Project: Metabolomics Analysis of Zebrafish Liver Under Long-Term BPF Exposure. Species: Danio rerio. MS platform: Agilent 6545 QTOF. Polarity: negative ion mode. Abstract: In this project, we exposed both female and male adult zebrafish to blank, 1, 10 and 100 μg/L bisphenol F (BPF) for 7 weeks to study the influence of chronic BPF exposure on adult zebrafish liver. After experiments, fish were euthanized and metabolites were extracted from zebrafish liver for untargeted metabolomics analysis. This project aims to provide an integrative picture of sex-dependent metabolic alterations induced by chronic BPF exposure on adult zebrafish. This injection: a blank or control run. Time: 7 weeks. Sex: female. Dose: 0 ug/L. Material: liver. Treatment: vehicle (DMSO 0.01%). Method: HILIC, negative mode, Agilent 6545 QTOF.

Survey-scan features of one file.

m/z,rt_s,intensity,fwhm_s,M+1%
115.1,77,1.3e3,5,-
570.3,77,1.3e3,4,-
599.3,77,1.2e3,4,-
597.3,77,1.0e3,4,-
213.1,77,6.9e2,6,-
514.3,78,1.1e4,4,23
234.1,78,2.5e3,3,-
547.3,78,9.0e2,4,-
101.0,78,5.0e2,10,-
89.0,79,1.0e3,8,-
140.1,79,5.6e2,8,-
84.0,80,2.5e3,18,-
171.0,80,1.1e3,16,-
215.1,80,6.5e2,10,-
214.0,80,4.6e2,10,-
184.1,81,5.4e2,12,-
173.0,82,2.1e3,10,20
169.1,82,9.4e2,11,-
154.9,82,6.7e2,17,-
173.0,83,4.1e3,16,10
311.2,83,1.2e3,8,23
208.9,83,7.1e2,20,-
232.9,83,5.9e2,12,-
562.9,83,4.5e2,20,-
705.3,84,7.3e3,13,35
339.2,84,6.7e2,9,-
343.1,84,4.8e2,9,-
123.9,85,8.1e2,32,-
352.3,87,5.4e2,38,-
105.9,88,6.7e2,35,-
560.9,89,1.2e3,21,-
125.9,89,6.3e2,30,-
426.8,92,7.6e2,24,-
428.8,95,6.2e2,21,-
485.1,96,5.8e2,25,-
336.9,97,7.9e2,27,-
143.1,97,4.9e2,37,-
337.9,98,7.2e3,31,-
194.9,98,5.6e2,21,-
157.1,98,4.9e2,36,-
